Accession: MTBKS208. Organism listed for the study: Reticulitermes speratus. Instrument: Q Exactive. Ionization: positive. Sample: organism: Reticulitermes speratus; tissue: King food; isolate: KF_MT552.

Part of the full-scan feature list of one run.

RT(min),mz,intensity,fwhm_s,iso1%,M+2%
3.08,420.2017,4.9e4,8,-,-
3.08,506.2966,4.7e4,37,-,-
3.08,330.0083,4.2e4,55,-,-
3.11,433.8420,7.4e4,56,-,-
3.11,314.9436,5.0e4,30,-,-
3.11,249.9435,4.9e4,21,-,-
3.11,404.2643,4.1e4,52,-,-
3.15,346.2223,4.1e4,21,-,-
3.18,242.9826,1.2e5,115,-,-
3.18,283.2383,7.3e4,9,-,-
3.18,738.4431,6.7e4,11,-,-
3.22,287.8884,1.6e5,15,-,-
3.22,346.9384,1.5e5,15,-,-
3.22,375.8629,9.1e4,34,-,-
3.22,327.9189,7.2e4,32,-,-
3.22,304.9274,6.0e4,39,-,-
3.22,353.2317,5.9e4,11,-,-
3.22,402.8208,5.8e4,24,-,-
3.22,355.8764,5.6e4,24,-,-
3.22,416.2643,4.9e4,93,-,-
3.22,499.3270,4.1e4,25,-,-
3.25,289.9898,2.2e5,30,-,-
3.25,271.9166,1.7e5,15,-,-
3.25,304.2965,1.3e5,22,-,-
3.29,304.1990,9.9e4,24,-,-
3.29,388.8438,8.9e4,15,-,-
3.29,266.2327,8.4e4,9,-,-
3.33,608.0895,4.4e4,84,-,-
3.36,311.1845,1.8e5,10,-,-
3.36,302.9724,9.5e4,207,-,-
3.36,404.8885,4.0e4,71,-,-
3.39,322.1857,7.3e4,74,-,-
3.39,664.1167,6.1e4,109,-,-
3.39,274.9402,5.4e4,77,-,-
3.39,447.1234,5.1e4,10,-,-
3.39,501.2854,4.8e4,17,-,-
3.39,262.9977,4.6e4,63,-,-
3.39,468.2803,3.9e4,76,-,-
3.42,304.3123,1.5e5,19,20,-
3.42,287.2048,1.1e5,36,-,-
3.42,304.3226,5.1e4,28,-,-
3.42,392.1920,5.0e4,70,-,-
3.42,488.3303,4.2e4,14,-,-
3.42,401.2619,4.2e4,21,-,-
3.42,432.2228,4.1e4,79,-,-
3.42,374.2534,4.0e4,36,-,-
3.42,305.0548,3.9e4,8,-,-
3.45,294.2428,1.2e5,15,-,-
3.45,228.1959,1.1e5,13,-,-
3.45,485.3112,9.3e4,25,-,-
3.45,381.3112,6.3e4,8,-,-
3.49,304.2926,8.9e4,17,-,-
3.49,312.2532,4.9e4,17,-,-
3.49,509.8718,4.4e4,38,-,-
3.53,287.8885,2.2e5,27,-,-
3.53,289.9898,2.1e5,30,-,-
3.53,247.9432,2.1e5,28,-,-
3.53,318.9435,1.7e5,11,-,-
3.53,331.9736,1.3e5,31,-,-
3.53,738.4427,9.8e4,11,63,-
3.53,224.0116,7.0e4,28,-,-
3.53,273.1851,5.1e4,17,-,-
3.53,371.2794,4.1e4,20,-,-
3.57,271.9165,1.8e5,17,-,-
3.57,332.9108,5.1e4,17,-,-
3.57,371.1009,4.3e4,46,-,-
3.57,339.9040,4.2e4,11,-,-
3.61,502.3378,1.8e5,21,29,-
3.61,302.1967,7.7e4,23,-,-
3.61,444.2956,4.0e4,17,-,-
3.68,279.0840,2.0e5,15,28,-
3.68,335.2214,7.2e4,10,-,-
3.68,251.1850,6.3e4,29,-,-
3.68,348.1656,4.2e4,209,-,-
3.68,417.8470,4.2e4,24,-,-
3.71,487.3270,2.3e5,11,24,-
3.71,504.3534,2.2e5,11,28,-
3.71,722.4693,5.2e4,21,-,-
3.71,304.2869,4.7e4,58,-,-
3.71,255.9386,4.7e4,19,-,-
3.74,304.2968,9.5e4,19,-,-
3.74,286.2741,4.4e4,8,-,-
3.74,402.2125,4.2e4,101,-,-
3.78,299.9128,6.7e4,46,-,-
3.78,228.2685,5.5e4,8,-,-
3.78,387.1464,4.7e4,24,-,-
3.78,234.9564,4.5e4,56,-,-
3.78,272.1488,4.3e4,101,-,-
3.82,224.1282,1.1e5,232,-,-
3.85,380.0165,4.2e4,27,-,-
3.88,310.2376,4.4e4,18,-,-
3.92,232.0059,4.5e4,29,-,-
3.95,307.9762,9.9e4,84,-,-
3.95,341.1955,6.4e4,16,-,-
3.95,266.9379,4.3e4,22,-,-
3.98,304.1891,1.6e5,54,-,-
3.98,256.2271,1.1e5,25,-,-
3.98,267.1226,6.3e4,10,-,-
3.98,420.2958,5.5e4,10,-,-
3.98,404.3010,5.3e4,12,-,-
